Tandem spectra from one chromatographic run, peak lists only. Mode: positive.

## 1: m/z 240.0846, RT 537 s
      m/z INTENSITY
 163.0750       480
 172.0998       999
 173.0997       423
 186.2194       218
 197.1044       266
 200.1080       244
 214.1350       236
 223.1302       227
 224.0995       209
 240.0881       345

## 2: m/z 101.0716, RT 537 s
      m/z INTENSITY
 100.0536       416
 100.9465       321
 101.0708       999

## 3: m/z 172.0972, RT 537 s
      m/z INTENSITY
  87.0493       607
 129.0996       338
 130.0615       369
 172.0946       999

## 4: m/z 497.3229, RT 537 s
      m/z INTENSITY
 169.0405       359
 181.0948       258
 213.0773       253
 215.0758       373
 257.2365       253
 268.1233       428
 301.0533       299
 362.9396       304
 396.7352       272
 497.3281       999

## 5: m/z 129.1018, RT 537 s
      m/z INTENSITY
 105.1422       163
 129.1027       999

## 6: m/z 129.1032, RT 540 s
      m/z INTENSITY
  88.0772       213
 129.1022       999

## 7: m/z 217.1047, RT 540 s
      m/z INTENSITY
  93.0721       152
 114.0891       199
 158.0814       292
 176.0965       169
 176.1236       158
 178.0921       161
 189.1174       149
 190.1030       169
 201.0879       166
 217.1059       999

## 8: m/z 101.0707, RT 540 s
      m/z INTENSITY
  82.9355       170
 101.0722       999

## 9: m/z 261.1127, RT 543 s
      m/z INTENSITY
  90.9799       106
  94.9594       102
 124.0448       124
 125.1009       104
 189.0628        77
 192.1260       107
 219.1126        98
 219.1420        83
 244.1580       104
 261.1108       999

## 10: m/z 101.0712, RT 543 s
      m/z INTENSITY
  82.9392       458
 101.0710       999

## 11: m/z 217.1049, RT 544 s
      m/z INTENSITY
  90.9747       174
 104.9915       131
 110.0837       105
 141.0926       120
 158.0806       140
 159.0721       125
 189.1257       125
 192.9840       148
 200.1278       131
 217.1055       999

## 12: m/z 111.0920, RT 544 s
      m/z INTENSITY
 107.0077       267
 111.0915       999

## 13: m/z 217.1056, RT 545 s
      m/z INTENSITY
 111.0935       103
 114.0658        94
 144.0983       137
 145.0784       118
 153.0862       137
 161.1198       109
 174.0769       107
 177.1093       124
 199.1037       111
 217.1059       999

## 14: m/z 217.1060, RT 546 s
      m/z INTENSITY
  80.9595        76
  87.0429        79
 101.0605       100
 106.9913        76
 144.0673        76
 158.0813       189
 164.0937        86
 200.0745        76
 215.0353       122
 217.1061       999

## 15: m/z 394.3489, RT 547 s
      m/z INTENSITY
 115.0938       126
 153.1626       131
 178.1534       135
 180.0745       121
 195.1210       138
 198.0632       119
 226.9540       219
 323.2652       131
 392.3590       205
 394.3454       999

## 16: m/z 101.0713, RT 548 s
      m/z INTENSITY
  75.2964       280
  82.9393       208
 101.0711       999

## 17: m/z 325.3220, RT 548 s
      m/z INTENSITY
  97.0302       426
 158.9619       622
 169.1339       363
 172.1048       545
 187.9902       321
 261.9201       447
 267.2809       335
 282.2327       377
 323.1425       461
 325.3187       999

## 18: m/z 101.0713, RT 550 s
      m/z INTENSITY
  81.9535        19
 101.0704       999

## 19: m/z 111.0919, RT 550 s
      m/z INTENSITY
  81.0185       224
 111.0916       999

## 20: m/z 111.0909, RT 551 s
      m/z INTENSITY
  93.0529       122
 111.0920       999

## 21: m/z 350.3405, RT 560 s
      m/z INTENSITY
  80.9487       121
  99.1152       121
 177.1648       119
 216.9314       191
 223.2106       128
 230.1400       167
 244.0555       121
 321.3155       145
 333.2960       158
 350.3421       999

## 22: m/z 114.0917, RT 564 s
      m/z INTENSITY
 113.0700       122
 113.1078       127
 114.0925       999
 114.1529        25

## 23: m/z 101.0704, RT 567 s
      m/z INTENSITY
  82.9373       149
 101.0700       999

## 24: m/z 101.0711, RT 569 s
      m/z INTENSITY
 100.5115       257
 100.5832        31
 101.0044       153
 101.0718       999
 101.3644        52
 101.4725        62

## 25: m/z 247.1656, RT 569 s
      m/z INTENSITY
  80.9464       417
 100.9392       256
 101.0604       261
 124.0878       999
 149.1099       252
 172.0994       760
 173.0970       291
 186.1200       339
 206.1347       295
 247.1654       369

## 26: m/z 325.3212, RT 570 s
      m/z INTENSITY
  90.9787       490
 102.0702       272
 149.1050       357
 158.9637       726
 251.0875       315
 272.0482       279
 307.1796       272
 310.1591       333
 323.7897       291
 325.3225       999

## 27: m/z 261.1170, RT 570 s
      m/z INTENSITY
  90.9771       999
 108.0549       816
 145.1117       882
 164.1545       966
 186.1108       816
 203.0180       799
 203.0690       816
 215.1485       633
 221.0915       816
 240.0988       966

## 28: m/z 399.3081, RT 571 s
      m/z INTENSITY
 167.0815       120
 172.0965       114
 174.1369       120
 190.9011       128
 213.0104       112
 245.2338       104
 255.0567       102
 302.7804       126
 397.2920       183
 399.3072       999

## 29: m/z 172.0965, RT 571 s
      m/z INTENSITY
  87.0409       248
 101.0763       248
 127.9523       270
 130.0659       367
 139.9799       189
 156.0720       184
 157.0721       248
 172.0948       999

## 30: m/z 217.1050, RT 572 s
      m/z INTENSITY
  80.9505       111
 101.0605       123
 145.0185       113
 147.0825       111
 159.0896       166
 172.0759       121
 173.0946       109
 182.0782       179
 199.0997       121
 217.1050       999

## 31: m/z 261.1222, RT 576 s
      m/z INTENSITY
  86.0144       819
  87.0464       835
  90.9721       950
 141.0545       934
 169.0868       737
 204.0701       754
 205.1622       868
 207.1004       803
 220.1404       819
 239.1107       999

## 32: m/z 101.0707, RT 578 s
      m/z INTENSITY
 101.0709       999

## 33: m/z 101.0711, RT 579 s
      m/z INTENSITY
 100.0754       239
 101.0344       302
 101.0698       999
 101.1062       440

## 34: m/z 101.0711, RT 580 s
      m/z INTENSITY
  79.2051       151
 101.0707       999

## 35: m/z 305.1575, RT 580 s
      m/z INTENSITY
 107.0467        97
 113.0572       149
 165.1265        78
 183.1232        81
 236.0161       105
 288.2088        92
 297.1472        80
 303.1405        75
 303.1716        92
 305.1580       999

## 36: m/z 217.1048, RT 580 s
      m/z INTENSITY
  80.9512       154
  87.0446       103
  90.9755       201
 149.1002       110
 159.0067       118
 160.0866        98
 173.0709        92
 177.1197       154
 178.0921       139
 217.1055       999

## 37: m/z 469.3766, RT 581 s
      m/z INTENSITY
 255.1045       160
 274.9450       157
 316.2251       191
 337.1128       230
 339.1106       182
 345.9805       154
 411.2082       188
 421.3492       154
 467.4060       463
 469.3772       999

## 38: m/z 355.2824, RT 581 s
      m/z INTENSITY
  99.0795       265
 135.0098       231
 164.1240       197
 177.1885       190
 217.0836       200
 226.9504       194
 328.1295       200
 353.2556       316
 353.3543       428
 355.2828       999

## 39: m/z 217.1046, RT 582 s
      m/z INTENSITY
  80.9482       317
 101.0583       255
 144.1314       312
 148.9399       260
 158.9665       213
 160.0412       245
 172.0522       224
 172.0965       328
 174.1160       281
 217.1085       999

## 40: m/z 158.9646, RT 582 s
      m/z INTENSITY
  85.0656       179
  90.9763       999
  91.9800       157
 117.1008       145
 118.0839       208
 158.9656       247

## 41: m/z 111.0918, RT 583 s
      m/z INTENSITY
  93.0432       169
 111.0929       999

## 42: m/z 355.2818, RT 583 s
      m/z INTENSITY
 111.0703        60
 156.9474        59
 164.0016        61
 165.1468        74
 218.9269        63
 226.9506        69
 241.0331        70
 283.1745        64
 353.3487       171
 355.2824       999

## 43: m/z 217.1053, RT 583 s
      m/z INTENSITY
  80.9467       362
  90.9758       210
  95.0658       325
 105.0687       206
 158.0799       259
 164.1290       206
 177.0983       206
 180.0180       263
 188.1124       222
 217.1042       999

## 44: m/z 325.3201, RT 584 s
      m/z INTENSITY
  90.9772       370
 158.9609       529
 161.1926       324
 190.9013       324
 216.9223       324
 265.1436       331
 266.0541       430
 282.3132       437
 309.0744       344
 325.3210       999

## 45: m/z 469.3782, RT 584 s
      m/z INTENSITY
 198.9566        65
 239.1481        70
 242.8519        77
 285.8108        66
 287.1723       116
 300.9051        74
 300.9914        69
 337.1622        77
 467.7895        74
 469.3761       999

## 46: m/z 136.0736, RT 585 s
      m/z INTENSITY
 116.0684       465
 120.0561       364
 120.0823       256
 136.0753       999

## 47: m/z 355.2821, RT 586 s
      m/z INTENSITY
 216.9227       234
 229.0977       210
 242.8489       168
 288.1787       171
 296.1682       175
 310.3452       206
 313.1852       178
 339.1147       171
 353.3571       835
 355.2826       999

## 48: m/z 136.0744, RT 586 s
      m/z INTENSITY
  95.0602       135
 136.0734       999

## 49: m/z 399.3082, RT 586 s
      m/z INTENSITY
 136.9621       197
 148.9839       179
 172.0969       160
 190.8990       344
 334.3136       182
 337.0967       163
 357.1454       169
 397.1872       200
 397.2189       222
 399.3058       999

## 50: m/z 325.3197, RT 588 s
      m/z INTENSITY
  90.9776       682
 153.1650       192
 158.9647       554
 197.0656       179
 200.0970       182
 235.1315       182
 239.1084       196
 265.1022       165
 295.1734       216
 325.3241       999

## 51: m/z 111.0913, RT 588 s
      m/z INTENSITY
 110.0702       310
 110.0941        17
 111.0614       117
 111.0917       999

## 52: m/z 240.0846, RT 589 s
      m/z INTENSITY
 105.0342       186
 158.0798       350
 172.0055       175
 172.0949       999
 196.1288       216
 197.0961       257
 198.2237       205
 201.1206       224
 205.1342       257
 240.0876       641

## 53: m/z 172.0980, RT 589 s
      m/z INTENSITY
  86.0607       450
  87.0455       999
 101.0665       350
 112.1101       458
 129.0749       450
 131.0839       400
 172.1010       941

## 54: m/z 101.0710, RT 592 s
      m/z INTENSITY
 101.0710       999
 101.1072       257
 101.5286        31

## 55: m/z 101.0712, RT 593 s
      m/z INTENSITY
  81.9249        16
  82.9321       154
 101.0712       999

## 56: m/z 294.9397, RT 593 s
      m/z INTENSITY
  90.9767       586
 158.9649       999
 159.1025       376
 161.0217       473
 184.8929       421
 226.9514       886
 227.9569       443
 250.8804       413
 277.2418       451
 278.1363       413

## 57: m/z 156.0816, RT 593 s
      m/z INTENSITY
  84.9083        44
 109.0973        68
 113.1061       108
 128.0607       103
 146.0598       124
 156.0811       999

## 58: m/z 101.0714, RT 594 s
      m/z INTENSITY
 100.0897       108
 101.0008        31
 101.0713       999
 101.1095       162

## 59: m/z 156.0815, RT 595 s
      m/z INTENSITY
  96.0819       120
  97.1283       184
 114.0958       156
 156.0815       999

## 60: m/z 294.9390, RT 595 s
      m/z INTENSITY
  90.9781       474
 158.9652       999
 185.0958       220
 214.1445       180
 226.9516       876
 227.0025       244
 227.9531       214
 233.0725       237
 251.1545       210
 293.1912       220

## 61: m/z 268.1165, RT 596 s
      m/z INTENSITY
  95.0875       370
 162.1766       381
 172.0990       497
 186.1151       999
 187.1139       309
 209.0974       298
 221.1158       287
 226.1433       292
 239.1270       298
 268.1190       939

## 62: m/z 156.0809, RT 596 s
      m/z INTENSITY
  97.0772        74
  99.0421        81
  99.0896        62
 100.0737        68
 125.9343        65
 156.0815       999

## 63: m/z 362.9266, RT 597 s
      m/z INTENSITY
  90.9775       170
 105.0322        79
 152.0622        71
 158.9640       195
 164.0777        66
 215.0556       111
 226.9517       999
 228.9562        77
 294.1018        77
 361.1679        89

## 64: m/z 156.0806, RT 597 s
      m/z INTENSITY
 101.0745        70
 111.0872        77
 113.0679       100
 120.9138       155
 127.0948       136
 139.0689       126
 156.0812       999

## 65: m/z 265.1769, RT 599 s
      m/z INTENSITY
 107.0570       278
 124.0868       392
 148.0799       295
 164.1139       267
 165.1127       420
 166.0969       335
 198.1329       255
 206.1396       999
 207.1277       874
 265.1756       755

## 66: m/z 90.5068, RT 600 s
      m/z INTENSITY
  77.9962        72
  78.9987       187
  79.0177       999
  79.0581        60
  83.9962        81
  87.0040       621
  88.0035       362
  88.0239       641
  89.0012       140

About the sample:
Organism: Homo sapiens
Instrument: maXis (Bruker Daltonics maXis series)
Preparation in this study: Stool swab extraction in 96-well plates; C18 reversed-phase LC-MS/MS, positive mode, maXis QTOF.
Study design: Human stool samples were profiled to compare high and low biomass swab and extraction approaches by LC-MS/MS. Runs include a dilution series of a stool sample and plate-based swab extractions.
Material: human stool
Study: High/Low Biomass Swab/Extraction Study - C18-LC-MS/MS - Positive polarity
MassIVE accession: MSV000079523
